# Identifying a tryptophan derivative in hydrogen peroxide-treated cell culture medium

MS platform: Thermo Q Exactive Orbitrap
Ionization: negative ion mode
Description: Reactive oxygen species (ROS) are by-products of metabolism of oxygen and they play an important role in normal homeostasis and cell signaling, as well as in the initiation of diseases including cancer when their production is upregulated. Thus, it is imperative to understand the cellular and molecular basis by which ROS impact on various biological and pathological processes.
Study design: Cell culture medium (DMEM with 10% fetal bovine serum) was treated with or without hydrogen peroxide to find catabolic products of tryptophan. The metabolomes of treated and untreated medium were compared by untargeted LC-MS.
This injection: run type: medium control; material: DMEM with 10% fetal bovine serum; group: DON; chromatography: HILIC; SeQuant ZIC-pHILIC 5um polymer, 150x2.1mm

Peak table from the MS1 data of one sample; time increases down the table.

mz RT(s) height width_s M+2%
284.127 250 3.3e4 26 -
109.060 250 3.2e4 68 -
147.075 250 3.2e4 74 -
145.059 250 2.8e4 71 -
166.098 250 2.5e4 71 -
199.098 250 2.5e4 29 -
113.060 250 2.3e4 36 -
232.120 250 2.2e4 61 -
103.029 250 2.1e4 15 -
162.086 250 1.9e4 38 -
132.048 251 9.0e4 33 -
152.038 251 5.0e4 26 -
218.068 251 4.0e4 70 -
245.115 251 3.7e4 74 -
72.008 251 3.6e4 42 -
195.067 251 3.3e4 76 -
258.111 251 3.3e4 20 -
185.070 251 2.9e4 78 -
201.097 251 2.5e4 14 -
162.981 251 2.3e4 16 -
219.100 251 2.3e4 12 -
188.065 251 2.2e4 10 -
235.170 251 1.7e4 16 -
125.071 252 6.6e4 96 -
83.037 252 3.3e4 42 -
186.067 252 2.7e4 39 -
203.076 252 2.4e4 21 -
134.059 254 9.6e4 69 -
188.986 254 4.2e4 10 -
222.063 254 2.6e4 29 -
87.019 254 2.4e4 30 -
77.013 254 2.0e4 8 -
134.864 255 5.2e4 24 -
183.052 255 2.5e4 51 -
159.050 255 1.9e4 13 -
224.069 255 1.8e4 21 -
185.083 256 1.6e5 93 -
201.078 256 1.5e5 94 -
143.035 256 1.1e5 59 -
89.013 256 8.8e4 68 -
154.942 256 7.6e4 22 -
134.046 256 7.2e4 46 -
197.083 256 6.8e4 34 -
115.029 256 6.4e4 53 -
240.089 256 5.5e4 28 -
148.070 256 5.2e4 58 -
151.070 256 4.9e4 92 -
222.078 256 4.8e4 16 -
253.084 256 4.4e4 70 -
199.081 256 4.0e4 65 -
119.048 256 3.6e4 29 -
217.073 256 3.6e4 64 -
226.092 256 3.4e4 63 -
108.047 256 3.3e4 68 -
150.049 256 3.0e4 63 -
156.031 256 2.9e4 16 -
130.930 256 2.8e4 7 -
153.041 256 2.7e4 8 -
163.907 256 2.7e4 15 -
205.084 256 2.5e4 28 -
149.035 256 2.2e4 41 -
144.019 256 2.1e4 11 -
145.083 256 2.0e4 20 -
273.111 256 1.8e4 9 -
125.899 258 1.3e5 19 -
132.867 258 1.2e5 21 -
172.040 258 8.8e4 41 -
125.898 258 8.7e4 19 -
214.832 258 5.4e4 13 -
127.896 258 5.4e4 20 -
134.865 258 5.0e4 17 -
295.918 258 4.8e4 9 -
194.868 258 4.5e4 13 -
221.800 258 4.5e4 12 -
204.986 258 3.7e4 24 -
203.868 258 3.5e4 11 -
254.116 258 3.2e4 61 -
136.862 258 3.1e4 30 -
205.867 258 3.1e4 12 -
203.834 258 3.1e4 13 -
190.062 258 3.0e4 67 -
205.832 258 2.7e4 7 -
194.973 258 2.6e4 15 -
111.008 258 2.2e4 12 -
206.932 258 2.1e4 17 -
112.014 258 2.0e4 13 -
166.073 258 1.9e4 15 -
159.886 258 1.7e4 13 -
180.015 259 1.2e5 32 -
195.968 259 9.9e4 19 -
154.998 259 8.4e4 16 -
107.933 259 7.3e4 17 -
212.834 259 7.0e4 11 -
196.866 259 5.2e4 13 -
204.934 259 5.1e4 20 -
223.798 259 4.1e4 13 -
293.919 259 4.1e4 16 -
233.984 259 2.7e4 11 -
159.056 259 2.5e4 11 -
225.795 259 2.4e4 9 -
96.935 259 2.0e4 12 -
137.071 261 6.5e4 101 -
131.043 261 5.7e4 56 -
132.019 261 5.3e4 65 -
98.948 261 4.9e4 8 -
197.967 261 4.6e4 22 -
106.100 261 4.3e4 58 -
280.132 261 2.1e4 30 -
105.981 263 3.2e4 27 -
199.951 264 3.0e4 11 -
99.044 264 2.8e4 52 -
150.078 264 1.9e4 5 -
144.044 266 5.5e4 7 -
195.088 266 3.0e4 80 -
158.081 267 3.0e4 51 -
214.109 269 5.3e4 72 -
266.116 269 4.9e4 76 -
110.071 269 3.0e4 83 -
241.121 270 4.4e4 13 -
96.044 270 4.0e4 94 -
83.043 270 3.5e4 61 -
139.070 270 3.4e4 52 -
227.201 270 2.3e4 184 -
211.081 270 2.3e4 38 -
281.116 270 2.1e4 11 -
254.105 270 2.1e4 73 -
153.030 270 2.0e4 34 -
236.094 270 1.8e4 27 -
239.140 270 1.7e4 38 -
164.899 271 1.4e5 11 -
107.016 271 9.7e4 29 -
83.010 271 3.6e4 68 -
111.038 271 3.5e4 86 -
109.019 271 3.3e4 84 -
244.120 271 3.0e4 91 -
203.076 271 2.7e4 62 -
153.041 271 2.5e4 14 -
156.996 271 2.4e4 9 -
172.087 271 2.1e4 21 -
105.032 271 2.0e4 14 -
93.008 272 1.5e5 90 -
158.071 272 1.3e5 93 -
93.028 272 4.8e4 66 -
124.059 272 4.4e4 40 -
176.065 272 4.0e4 61 -
188.082 272 3.7e4 94 -
122.032 272 3.6e4 36 -
192.077 272 3.2e4 50 -
132.030 272 2.8e4 70 -
202.109 272 2.7e4 46 -
146.048 272 2.7e4 82 -
294.111 272 2.6e4 18 -
279.111 272 2.6e4 83 -
108.027 272 2.5e4 29 -
190.050 272 2.5e4 23 -
85.003 272 2.5e4 30 -
247.095 272 2.3e4 11 -
77.013 272 2.3e4 18 -
93.020 272 2.3e4 17 -
261.111 272 2.3e4 11 -
178.098 272 2.2e4 98 -
166.896 272 2.0e4 6 -
125.046 272 2.0e4 36 -
141.030 272 1.9e4 14 -
205.092 272 1.8e4 18 -
267.100 274 3.5e4 17 -
164.038 274 2.8e4 34 -
201.097 274 2.5e4 38 -
244.084 274 2.4e4 36 -
263.105 274 2.1e4 18 -
150.077 274 1.8e4 30 -
144.045 275 8.8e4 13 -
96.032 275 3.1e4 18 -
191.076 275 3.1e4 61 -
132.083 275 2.6e4 100 -
85.998 275 2.4e4 23 -
112.059 275 2.4e4 36 -
905.068 275 2.4e4 14 -
242.116 275 2.2e4 17 -
82.053 275 1.7e4 9 -
129.066 275 1.7e4 13 -
145.083 275 1.6e4 9 -
107.055 276 1.1e5 25 -
80.024 276 9.1e4 46 -
125.054 276 4.2e4 68 -
165.041 276 4.2e4 66 -
175.098 276 4.1e4 59 -
220.936 276 3.6e4 77 -
126.055 276 3.4e4 57 -
296.127 276 3.3e4 33 -
83.038 276 3.3e4 47 -
268.095 276 3.3e4 18 -
273.111 276 3.0e4 10 -
103.029 276 3.0e4 17 -
141.923 276 2.9e4 114 -
185.065 276 2.8e4 18 -
129.045 276 2.5e4 19 -
244.095 276 2.4e4 56 -
209.058 276 2.2e4 18 -
239.068 276 2.0e4 22 -
